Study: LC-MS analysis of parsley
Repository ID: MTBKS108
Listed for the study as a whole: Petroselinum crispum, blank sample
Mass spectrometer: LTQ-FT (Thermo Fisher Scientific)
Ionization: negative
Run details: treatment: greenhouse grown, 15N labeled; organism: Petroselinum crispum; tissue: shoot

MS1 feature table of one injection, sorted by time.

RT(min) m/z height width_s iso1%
13.48 373.135 1.8e4 21 -
13.48 789.335 1.8e4 28 -
13.48 409.293 1.7e4 10 -
13.52 581.611 5.7e4 15 -
13.52 1106.309 5.4e4 19 36
13.52 613.918 4.1e4 21 -
13.52 442.026 2.4e4 13 -
13.52 789.322 2.2e4 23 -
13.52 383.113 2.1e4 19 -
13.52 565.162 1.8e4 23 -
13.52 693.209 1.6e4 13 -
13.55 531.157 5.7e4 19 13
13.55 650.033 5.4e4 11 -
13.55 526.220 5.2e4 23 -
13.55 613.927 4.6e4 28 -
13.55 690.659 4.3e4 13 -
13.55 736.707 3.6e4 19 -
13.55 480.463 3.5e4 27 -
13.55 552.530 3.4e4 19 -
13.55 850.036 2.7e4 13 -
13.55 191.059 2.1e4 7 -
13.55 502.302 2.1e4 21 -
13.55 409.284 2.0e4 21 -
13.55 381.061 1.9e4 15 -
13.55 667.229 1.8e4 15 -
13.55 510.999 1.7e4 8 -
13.59 605.157 8.6e4 17 23
13.59 581.599 4.6e4 15 -
13.59 526.210 4.4e4 19 -
13.59 1007.328 3.0e4 17 -
13.59 552.519 2.9e4 13 -
13.59 650.002 2.3e4 15 -
13.59 629.102 1.6e4 24 -
13.63 665.214 8.7e4 20 29
13.63 650.017 4.6e4 13 -
13.63 581.590 4.2e4 11 -
13.63 191.057 4.1e4 11 -
13.63 526.202 3.9e4 15 -
13.63 613.906 3.6e4 13 -
13.63 723.219 3.2e4 11 -
13.63 736.682 3.1e4 13 -
13.63 690.642 3.1e4 13 -
13.63 1105.007 2.9e4 15 -
13.63 191.058 2.0e4 13 -
13.63 993.209 2.0e4 15 -
13.63 920.849 1.9e4 11 -
13.63 789.305 1.9e4 15 -
13.63 442.021 1.9e4 21 -
13.63 409.272 1.9e4 11 -
13.63 381.045 1.7e4 18 -
13.63 1227.779 1.6e4 17 -
13.66 179.056 3.4e4 9 -
13.66 1004.556 1.9e4 13 -
13.69 442.014 2.0e4 13 -
13.69 669.095 1.6e4 15 -
13.73 179.056 7.5e4 9 8
13.73 751.190 4.3e4 11 -
13.73 409.075 4.1e4 11 -
13.73 637.219 2.8e4 13 24
13.73 615.180 2.7e4 9 -
13.73 373.135 1.6e4 13 -
13.77 371.120 5.6e4 19 -
13.77 863.288 2.1e4 9 -
13.81 415.109 8.7e4 13 15
13.81 781.203 4.0e4 11 -
13.84 489.182 5.9e4 11 19
13.84 341.109 5.2e4 13 -
13.84 439.086 4.2e4 11 -
13.84 519.193 2.3e4 8 -
13.84 209.065 1.9e4 8 -
13.88 799.211 6.9e4 8 -
13.88 609.188 6.7e4 13 23
13.88 893.297 6.3e4 8 32
13.88 807.253 4.1e4 8 -
13.88 267.072 3.7e4 13 -
13.88 210.070 3.5e4 6 -
13.91 537.204 9.3e4 8 -
13.91 457.096 7.3e4 8 -
13.91 563.183 7.1e4 14 26
13.91 601.129 6.6e4 8 -
13.91 771.239 6.5e4 8 -
13.91 567.154 3.7e4 10 -
13.91 857.276 3.2e4 10 -
13.91 353.109 3.1e4 10 -
13.91 526.236 2.8e4 16 -
13.91 613.935 2.6e4 25 -
13.91 535.188 1.8e4 10 -
13.91 205.036 1.6e4 19 -
13.94 1107.344 7.5e4 9 -
13.94 945.291 4.7e4 8 -
13.94 741.229 2.5e4 6 -
13.94 653.214 2.4e4 25 -
13.94 383.083 2.0e4 16 -
13.94 565.198 1.9e4 8 -
13.94 845.276 1.7e4 12 -
13.94 789.311 1.7e4 12 -
13.98 947.307 8.5e4 7 -
13.98 841.245 8.2e4 7 29
13.98 769.224 7.8e4 7 -
13.98 637.183 4.9e4 10 -
